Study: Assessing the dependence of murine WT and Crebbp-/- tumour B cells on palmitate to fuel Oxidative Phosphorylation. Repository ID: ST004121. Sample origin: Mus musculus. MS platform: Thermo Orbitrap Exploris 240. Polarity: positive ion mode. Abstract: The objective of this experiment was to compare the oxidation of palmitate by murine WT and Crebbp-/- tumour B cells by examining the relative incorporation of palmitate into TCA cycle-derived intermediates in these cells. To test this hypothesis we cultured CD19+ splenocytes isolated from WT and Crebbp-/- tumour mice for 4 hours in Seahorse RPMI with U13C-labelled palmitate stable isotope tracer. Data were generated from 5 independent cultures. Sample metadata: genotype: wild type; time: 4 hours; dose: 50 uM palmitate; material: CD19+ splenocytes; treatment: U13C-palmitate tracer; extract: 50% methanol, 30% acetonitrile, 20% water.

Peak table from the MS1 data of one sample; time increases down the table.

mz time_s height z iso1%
621.570 840 7.0e4 - -
175.133 841 5.7e4 - -
118.086 842 7.4e5 - -
95.061 843 9.5e5 - -
194.085 844 8.6e5 - -
198.001 844 8.9e4 - -
710.078 846 1.0e5 - -
233.968 846 6.6e4 - -
95.061 847 8.8e5 - -
118.086 847 6.0e5 - -
502.728 848 8.9e4 2 51
72.081 848 7.5e4 - -
175.133 848 5.5e4 - -
212.053 850 5.6e4 - -
446.169 851 9.4e4 - -
421.174 851 6.3e4 - -
297.960 851 6.2e4 - -
212.098 852 5.6e5 - -
406.691 852 2.1e5 - -
209.069 852 4.7e4 - -
95.061 853 7.9e5 - -
274.994 855 6.9e4 - -
304.937 856 5.1e4 - -
512.235 857 7.3e4 - -
95.061 858 8.7e5 - -
97.991 858 4.3e5 - -
828.090 858 6.8e4 - -
545.999 860 4.7e4 - -
119.040 861 6.8e4 - -
219.971 862 5.3e4 - -
290.035 863 1.8e5 - -
193.095 864 1.2e5 - -
397.686 865 9.0e4 - -
828.257 865 8.3e4 - -
252.049 866 5.7e4 - -
335.158 867 5.4e4 - -
273.960 868 9.4e4 - -
407.192 868 5.7e4 - -
397.184 869 2.3e5 - -
461.139 870 6.8e4 - -
